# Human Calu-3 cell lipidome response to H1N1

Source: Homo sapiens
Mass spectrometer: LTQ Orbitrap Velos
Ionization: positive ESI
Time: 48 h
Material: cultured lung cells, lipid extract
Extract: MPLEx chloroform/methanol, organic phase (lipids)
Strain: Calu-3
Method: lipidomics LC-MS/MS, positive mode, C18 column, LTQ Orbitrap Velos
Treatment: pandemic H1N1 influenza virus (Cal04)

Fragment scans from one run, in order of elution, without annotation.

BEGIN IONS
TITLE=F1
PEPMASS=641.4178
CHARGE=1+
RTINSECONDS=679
289.0734 16
331.0991 20
385.2576 24
441.4017 14
450.2641 11
465.4476 16
466.3702 15
477.4576 13
507.7764 11
531.3268 78
537.3616 12
543.3151 88
552.4628 11
561.7760 17
567.4677 30
569.3004 31
571.3596 12
582.4364 17
583.4149 13
585.3530 100
586.3197 22
595.4393 14
597.4646 37
605.4317 39
612.4807 15
613.3734 13
623.2689 66
624.4556 54
END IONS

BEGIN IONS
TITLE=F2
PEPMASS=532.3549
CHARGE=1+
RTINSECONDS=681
319.1097 3
375.1718 100
431.2341 86
487.2965 28
532.3528 6
END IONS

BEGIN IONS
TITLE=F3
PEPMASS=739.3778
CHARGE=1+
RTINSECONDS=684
253.0721 33
398.1718 10
485.0543 13
509.2944 17
518.5454 10
525.5063 10
531.2640 35
545.5029 61
554.5621 8
579.4412 9
592.7252 8
607.2509 9
639.5406 12
641.4992 100
654.1448 12
663.6185 8
671.2946 11
679.3231 50
680.3829 37
683.2684 10
695.1416 14
702.9225 12
705.3821 14
709.5046 10
710.9736 18
720.7402 16
721.3687 56
722.6409 43
END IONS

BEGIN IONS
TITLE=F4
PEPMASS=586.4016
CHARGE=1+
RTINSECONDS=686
417.0814 2
431.4326 4
487.3619 35
496.8911 3
525.2816 28
526.2866 100
527.3107 22
529.3155 2
530.3688 3
531.2118 4
542.1232 3
544.2435 3
545.2643 10
547.3875 3
548.1916 3
550.2079 4
551.3668 3
569.2833 79
570.0085 2
576.7134 3
END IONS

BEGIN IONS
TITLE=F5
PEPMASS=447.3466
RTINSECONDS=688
107.9158 4
149.0231 31
154.9827 3
161.0358 12
217.0985 34
226.1732 4
241.0019 100
259.0117 4
297.1251 8
335.0405 11
352.1212 3
352.1366 3
369.1796 4
391.1073 33
END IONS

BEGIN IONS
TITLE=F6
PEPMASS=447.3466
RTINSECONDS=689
181.8500 7
217.1514 19
241.0705 23
260.2680 7
271.2181 6
297.2486 9
319.2484 4
335.1205 16
369.3652 11
391.2648 100
405.3603 16
419.0152 11
431.1988 47
436.4388 14
END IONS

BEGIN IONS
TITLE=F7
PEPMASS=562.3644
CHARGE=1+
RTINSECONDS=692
399.4168 4
413.4278 4
431.4461 6
447.6884 2
472.8967 3
475.2916 3
487.3166 100
488.4244 4
489.4025 8
501.9746 4
503.1244 9
504.2380 17
507.1563 10
509.1312 2
518.3705 3
519.0438 2
519.7984 3
526.4244 2
527.4045 4
541.9082 2
544.3834 11
545.3431 33
END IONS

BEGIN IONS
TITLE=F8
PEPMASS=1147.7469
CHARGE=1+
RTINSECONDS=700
270.8700 18
388.7369 36
517.4247 45
521.8392 19
531.4515 58
532.3710 31
533.3379 12
616.4356 41
661.6577 24
679.2565 23
684.1509 36
715.2919 55
756.2421 53
959.7167 97
1060.1891 67
1060.9376 22
1073.6918 30
1120.3909 77
1122.2867 23
1123.8932 59
1129.7234 95
1135.9781 51
1138.6943 100
END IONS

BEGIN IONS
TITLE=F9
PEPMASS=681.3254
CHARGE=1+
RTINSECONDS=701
194.9749 100
345.1927 2
375.3833 3
381.1815 2
496.5074 2
518.4475 4
533.4073 6
547.3643 4
560.2451 3
583.6891 2
601.7163 3
607.3167 3
619.6764 4
621.3975 7
622.6368 6
625.2081 7
637.4521 2
640.3576 3
656.4612 2
662.8935 8
663.5314 16
664.4474 9
END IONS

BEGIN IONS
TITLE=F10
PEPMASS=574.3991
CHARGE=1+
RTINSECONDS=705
261.1011 3
300.0799 3
301.1868 3
347.0966 3
389.3652 11
406.3227 3
417.3568 3
424.4681 5
431.3031 18
432.3443 3
471.3452 3
478.8691 3
487.3857 100
488.4155 7
495.2296 3
513.2935 6
514.3694 10
515.3045 4
519.1459 3
529.6083 5
530.3262 16
531.2450 4
539.4726 10
542.2273 3
555.5385 8
556.4193 32
557.3711 52
558.2107 3
END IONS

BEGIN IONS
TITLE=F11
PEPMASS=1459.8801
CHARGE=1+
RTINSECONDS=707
531.3580 13
591.7691 17
605.5251 30
620.9509 10
641.3318 22
772.3755 23
839.2988 17
840.2441 14
1098.4767 23
1157.5374 23
1198.6722 24
1257.4246 21
1314.6433 12
1337.2766 22
1342.7488 16
1365.2026 10
1375.3870 100
1393.9879 11
1401.0714 24
1403.8219 74
1416.7551 27
1422.9115 31
1424.6853 20
1425.3649 52
1434.5630 38
1441.9030 13
1453.5358 25
1457.5872 33
END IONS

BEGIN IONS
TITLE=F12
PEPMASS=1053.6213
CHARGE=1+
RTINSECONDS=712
340.0798 11
531.1899 15
669.4272 7
709.5336 16
768.4470 17
769.2889 50
847.2197 85
863.8722 26
870.7217 44
941.4623 19
966.6088 9
991.9646 33
992.6301 28
995.7050 11
997.4049 100
998.5586 19
1007.7384 10
1011.1949 16
1017.1198 18
1018.3745 45
1019.6233 47
1020.7130 10
1021.9729 15
1027.3727 35
1035.2419 19
END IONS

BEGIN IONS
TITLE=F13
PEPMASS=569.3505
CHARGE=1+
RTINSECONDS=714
93.0699 5
110.9083 4
121.0646 20
143.0137 4
146.0359 3
312.8691 3
337.0239 22
368.8008 5
376.1580 6
393.0856 14
405.3150 18
455.2260 6
457.1570 5
475.1718 12
492.2410 4
497.0283 4
510.2853 14
511.2840 100
531.2409 6
549.3587 4
554.1580 17
END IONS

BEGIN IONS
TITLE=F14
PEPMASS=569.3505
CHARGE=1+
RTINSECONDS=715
311.2051 5
319.2137 5
339.2237 5
393.1324 44
396.2050 5
398.4539 4
427.1937 6
429.3130 6
449.1127 81
450.0411 5
465.3054 5
492.4414 6
496.9216 6
509.2643 9
510.3521 9
511.3786 100
512.5386 9
513.2763 62
514.2713 9
525.3030 11
533.4113 8
537.3619 5
551.1874 29
552.2833 33
554.1912 7
560.5092 43
562.1335 5
564.9797 4
END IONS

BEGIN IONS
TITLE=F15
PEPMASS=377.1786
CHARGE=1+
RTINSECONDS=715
119.0855 2
263.0465 7
264.0499 24
265.0522 31
319.1085 3
320.1125 34
321.1151 100
377.1777 79
END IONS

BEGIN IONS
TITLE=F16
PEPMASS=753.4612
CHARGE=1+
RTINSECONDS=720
211.1218 7
267.1062 100
487.3952 5
531.4840 2
655.6027 15
668.3776 4
671.3623 2
693.2725 24
709.3606 2
717.4722 2
735.4756 16
736.5725 13
END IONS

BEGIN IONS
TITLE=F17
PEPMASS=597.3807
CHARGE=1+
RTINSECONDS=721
253.2391 1
267.3180 3
345.8096 2
381.3250 4
409.1196 2
411.0887 1
418.1360 2
437.3664 6
439.5311 4
463.7744 1
471.2555 7
489.0534 4
502.9514 2
507.3195 3
508.4149 1
525.3777 6
534.1189 5
535.0226 5
537.2004 1
541.2783 22
542.4620 5
555.1871 7
561.6177 1
577.5412 4
579.3647 9
587.5302 6
597.3848 100
END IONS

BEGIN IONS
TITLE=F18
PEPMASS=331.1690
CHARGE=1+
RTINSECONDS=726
114.8481 22
238.2711 36
249.1584 29
273.1501 46
313.0505 100
END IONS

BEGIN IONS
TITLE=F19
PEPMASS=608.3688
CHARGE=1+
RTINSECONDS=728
185.0696 6
239.2004 6
334.0789 6
405.3675 6
407.9760 6
434.3715 11
485.1868 7
515.3214 7
519.2092 6
523.3331 7
528.1804 9
545.1085 7
548.3015 74
549.1954 15
550.3812 21
552.4196 17
560.0438 10
565.3784 27
566.2900 8
570.1810 9
572.3147 12
573.5309 6
580.8903 11
589.1926 9
590.2731 10
591.3287 100
593.4337 11
599.5592 14
END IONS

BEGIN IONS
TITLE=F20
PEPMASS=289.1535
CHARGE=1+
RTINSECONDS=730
106.1363 19
107.0342 4
153.1732 2
161.0151 4
176.1776 4
187.1259 3
193.2003 4
199.2556 3
211.1467 5
215.1612 8
217.1418 4
225.2176 3
227.1684 10
229.0755 16
233.0337 10
243.2373 8
245.0703 3
253.1739 9
256.0562 3
261.1942 2
271.1370 100
272.2198 5
END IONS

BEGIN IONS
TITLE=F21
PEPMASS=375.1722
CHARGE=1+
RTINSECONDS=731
263.0468 44
319.1093 100
375.1719 56
END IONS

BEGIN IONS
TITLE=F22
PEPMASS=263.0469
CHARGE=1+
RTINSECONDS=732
90.8951 2
105.0837 6
109.1500 2
113.1285 6
135.1725 2
143.0872 4
149.1598 4
151.1987 4
163.0833 5
165.0634 6
175.1870 5
179.0499 4
181.0165 4
183.0994 2
187.0976 3
189.1214 3
197.0794 3
201.1093 2
203.1776 11
207.0288 3
217.1429 10
219.1274 3
221.1125 3
222.0762 4
245.1918 100
246.1272 3
END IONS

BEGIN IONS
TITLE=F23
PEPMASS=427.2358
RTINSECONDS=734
111.0509 3
129.0315 13
251.2210 2
269.1440 100
287.1618 26
367.1311 2
409.1061 9
410.1708 5
END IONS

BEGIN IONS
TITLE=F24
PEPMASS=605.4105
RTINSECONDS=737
247.2907 3
265.2917 13
267.2594 4
317.7781 2
321.2589 2
339.0664 2
411.2339 2
450.2538 2
507.3367 2
519.4861 3
529.2559 3
531.3826 4
542.2902 3
545.2387 2
546.6034 14
547.4288 100
549.2291 3
560.6641 4
561.6177 3
562.2681 2
567.1539 2
570.4043 5
586.8113 9
587.6469 16
588.5151 12
596.3483 5
END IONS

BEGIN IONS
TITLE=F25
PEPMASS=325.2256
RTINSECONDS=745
105.1229 3
191.1685 4
193.1079 2
205.1897 46
215.0520 3
219.1091 12
221.1172 14
226.2108 6
228.1253 3
229.1661 11
231.0942 7
233.2235 2
247.2099 12
265.1407 15
267.2299 4
279.0835 6
280.1659 3
281.1158 2
282.0235 5
283.1935 4
289.3024 9
295.2900 4
297.2826 2
307.1789 100
308.2658 10
325.2209 60
END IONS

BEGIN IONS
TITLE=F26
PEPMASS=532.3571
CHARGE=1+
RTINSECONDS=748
121.0647 15
131.0705 2
133.0859 43
147.0806 4
165.0907 20
177.1116 12
184.8893 3
191.1065 3
209.1165 10
233.1895 16
235.1328 3
276.0528 2
277.2159 36
315.1794 3
321.2441 3
323.8899 2
371.1624 9
375.1715 100
403.2325 13
431.2340 71
452.1957 5
453.2028 10
487.2961 26
515.3594 5
532.3511 7
END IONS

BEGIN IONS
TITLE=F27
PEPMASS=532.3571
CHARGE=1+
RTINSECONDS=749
403.2759 3
431.2928 18
487.3218 70
514.3517 5
515.3558 100
END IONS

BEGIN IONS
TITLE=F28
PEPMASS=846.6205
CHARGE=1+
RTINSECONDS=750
309.3349 4
377.3640 2
474.2117 2
573.6218 2
639.6179 3
644.5848 2
660.6406 4
661.7034 100
665.4578 3
686.7812 2
709.2314 3
725.9888 5
742.0193 2
745.7522 3
747.4340 2
748.7666 7
756.3182 4
759.6624 8
761.3710 2
796.9484 3
801.1482 2
803.8887 3
810.5751 3
811.7106 15
824.5168 7
828.5013 9
829.4355 7
832.2020 3
END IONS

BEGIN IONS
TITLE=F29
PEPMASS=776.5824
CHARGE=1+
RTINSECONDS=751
340.2837 10
371.1628 16
463.4481 6
486.9861 11
505.5395 7
507.2778 7
540.2035 6
571.3580 8
576.4361 10
577.7640 9
590.3673 7
591.6261 100
647.3743 6
678.7098 7
682.8336 8
690.5469 12
691.3099 26
691.9941 6
715.5640 8
716.2000 12
718.6322 18
732.4189 18
741.2230 8
758.3854 19
759.5756 91
764.0817 10
768.6387 17
770.9355 16
END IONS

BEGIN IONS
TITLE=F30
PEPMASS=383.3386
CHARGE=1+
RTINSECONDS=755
98.1147 3
163.2071 2
221.2499 3
228.2615 2
247.2347 7
255.2896 4
261.0853 3
271.1034 2
295.0301 2
301.1988 3
322.9529 6
324.0411 2
325.2477 100
327.2256 4
341.2010 7
347.1451 5
351.1850 12
365.2962 43
366.1874 3
END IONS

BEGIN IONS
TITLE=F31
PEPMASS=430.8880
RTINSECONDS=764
208.9093 8
210.9586 5
311.2852 6
318.9315 47
320.9041 100
375.1785 40
413.2597 4
END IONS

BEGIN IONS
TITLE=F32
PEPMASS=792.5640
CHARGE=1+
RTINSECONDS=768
265.1913 5
287.3358 6
427.2883 7
495.1540 6
525.2468 8
532.6282 8
587.5046 5
606.6835 8
607.5705 100
634.0990 5
645.5126 5
672.4175 9
694.5383 27
705.5344 24
707.1630 26
710.2628 5
728.2443 8
732.3508 12
733.2860 8
748.4688 8
749.1146 5
751.6428 6
765.4069 12
769.3752 6
773.1951 5
774.0214 5
774.7384 29
775.7020 16
END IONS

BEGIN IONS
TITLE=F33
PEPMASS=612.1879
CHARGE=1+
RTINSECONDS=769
149.0451 22
172.1096 6
189.7792 6
221.0840 24
223.0508 9
223.0819 14
239.0942 14
241.0927 7
241.3014 5
279.1147 33
281.0510 9
283.0477 14
285.0103 19
286.0115 12
287.0070 14
299.0611 17
301.0577 11
305.2331 5
335.1754 9
355.0698 55
356.0703 42
357.0678 100
417.0387 12
418.9054 5
420.9896 8
504.9781 6
539.0933 19
595.1671 8
END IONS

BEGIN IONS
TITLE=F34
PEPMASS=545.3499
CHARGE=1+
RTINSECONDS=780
215.1643 14
221.2556 9
301.0946 9
307.3668 12
311.1764 17
351.0352 9
356.2706 10
389.1874 9
413.2721 14
421.0576 10
421.9502 14
439.0157 12
447.2241 10
453.3699 13
459.9689 20
464.7635 13
469.2800 10
482.8158 10
485.1267 44
499.3706 30
501.0983 22
501.9744 13
503.1134 8
509.2401 25
515.3420 45
527.2395 100
528.2783 86
536.2264 28
END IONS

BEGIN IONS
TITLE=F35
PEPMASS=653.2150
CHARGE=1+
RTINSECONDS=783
293.2264 15
348.1352 14
369.1459 13
513.0911 12
519.8167 17
529.4172 8
531.4297 12
533.2139 18
534.6968 8
544.1987 9
553.3754 10
568.1364 37
569.2545 11
571.4344 10
579.0121 8
579.9468 18
590.0547 19
592.0952 10
593.1807 37
595.2414 28
596.3234 12
597.3294 35
609.2862 37
610.1755 9
615.5342 10
617.4076 19
635.4230 75
636.4158 100
END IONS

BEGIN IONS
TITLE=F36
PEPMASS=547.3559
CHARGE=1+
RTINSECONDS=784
121.0644 33
133.0861 100
134.0894 22
165.0908 32
166.0935 20
184.0736 47
209.1172 23
212.9077 19
218.9778 12
247.2062 24
248.2087 43
291.2310 30
292.2347 71
404.2346 19
414.3452 17
431.2309 22
462.9205 14
522.6516 15
END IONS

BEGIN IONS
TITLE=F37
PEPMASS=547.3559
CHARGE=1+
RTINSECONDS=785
184.0340 2
487.2987 39
488.4227 5
489.4331 3
502.4326 2
511.3152 2
515.3187 5
529.3699 25
530.4193 100
538.3327 5
539.1599 5
END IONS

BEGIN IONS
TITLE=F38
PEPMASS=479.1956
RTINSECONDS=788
192.9961 2
240.2411 3
339.1754 8
367.0395 4
369.1332 4
423.1341 100
424.2170 4
447.1669 18
461.3107 3
END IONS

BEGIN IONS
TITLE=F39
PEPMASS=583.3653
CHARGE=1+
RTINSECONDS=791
195.2491 7
219.1845 10
341.2096 8
421.8646 9
450.2644 7
467.1841 8
473.2921 13
482.2006 9
488.3227 7
496.9389 10
498.1541 17
507.5184 10
523.7944 19
525.2889 100
527.4680 7
529.0865 12
539.1368 11
547.2354 14
548.2153 26
552.3023 8
554.0889 13
563.4574 9
564.7814 7
565.6417 52
566.5605 39
572.4394 12
574.1848 9
574.9777 9
END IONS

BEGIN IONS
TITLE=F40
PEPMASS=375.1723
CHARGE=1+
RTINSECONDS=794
263.0466 46
319.1091 100
375.1717 58
END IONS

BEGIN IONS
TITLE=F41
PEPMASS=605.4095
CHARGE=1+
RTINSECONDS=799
247.2533 3
265.2201 18
267.3218 7
321.3143 6
509.4370 6
531.6060 3
545.3829 4
546.3698 21
547.4077 100
548.3389 2
562.3881 2
570.2670 4
587.5010 4
588.3735 4
END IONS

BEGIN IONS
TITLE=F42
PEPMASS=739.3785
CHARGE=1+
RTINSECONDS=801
252.9448 100
371.0103 34
391.2304 27
421.8127 13
455.1139 29
459.2027 100
541.5530 17
680.3490 89
711.7201 86
715.3287 30
720.5347 66
722.3744 48
END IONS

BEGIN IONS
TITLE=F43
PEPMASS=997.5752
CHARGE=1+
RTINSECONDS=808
106.8907 2
132.0995 2
268.0581 2
276.0708 3
319.0994 3
375.1458 2
399.1783 3
430.2135 3
431.2192 3
434.2949 2
504.3194 2
509.2780 57
510.2817 100
511.1134 3
511.2848 56
683.1072 2
699.1609 2
978.9918 2
995.7921 2
END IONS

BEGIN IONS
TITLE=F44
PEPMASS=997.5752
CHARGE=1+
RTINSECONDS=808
265.0425 4
509.2529 72
510.3000 96
511.3661 100
532.7472 3
585.1704 3
602.3574 4
732.2953 3
811.6641 6
883.8594 8
884.6256 2
940.4652 14
941.6075 11
942.7499 7
966.5175 2
991.4644 5
END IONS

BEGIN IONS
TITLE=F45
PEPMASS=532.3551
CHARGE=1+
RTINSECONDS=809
319.1115 3
320.1128 6
375.1716 48
376.1750 100
431.2329 16
432.2371 56
488.3005 16
END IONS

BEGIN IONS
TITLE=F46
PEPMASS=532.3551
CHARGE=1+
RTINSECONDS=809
431.2350 6
432.2707 19
487.3571 10
488.3096 100
END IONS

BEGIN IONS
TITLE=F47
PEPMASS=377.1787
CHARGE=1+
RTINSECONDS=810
263.0467 9
264.0501 40
265.0524 49
319.1090 2
320.1125 36
321.1152 100
377.1779 52
END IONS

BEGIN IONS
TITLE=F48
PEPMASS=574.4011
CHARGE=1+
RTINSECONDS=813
308.0285 3
310.3799 2
336.3381 4
411.3951 4
431.2178 8
487.3361 100
488.4142 9
516.4125 7
539.4848 8
547.1537 2
555.6958 3
556.3823 12
557.4296 8
558.2714 3
565.9102 14
566.5682 3
END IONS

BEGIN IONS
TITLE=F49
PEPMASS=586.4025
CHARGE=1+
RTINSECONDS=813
440.4402 2
454.4469 3
481.2561 2
487.3106 23
525.2833 26
526.2924 100
527.3073 19
528.6526 4
529.3004 2
530.1639 3
543.6299 2
545.2762 6
563.2640 2
568.6270 13
569.4502 23
END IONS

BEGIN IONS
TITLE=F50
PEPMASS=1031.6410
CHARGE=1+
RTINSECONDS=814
279.1075 3
509.4536 4
529.3669 6
532.2832 4
541.1896 4
543.4418 3
545.1271 8
725.9434 4
880.3566 5
914.4875 4
918.4299 5
919.4963 13
920.5477 6
957.5033 4
971.4069 6
973.8707 7
974.5404 33
975.5165 100
976.5675 21
985.4827 3
987.3395 3
999.4207 3
1003.9857 4
1004.5880 6
1007.6560 4
1012.8268 7
1013.7966 14
1014.7310 9
END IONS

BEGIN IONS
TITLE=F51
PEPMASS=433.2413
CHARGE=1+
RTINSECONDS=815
318.8754 3
320.8903 19
322.9287 13
375.1743 2
376.1967 31
377.1773 100
END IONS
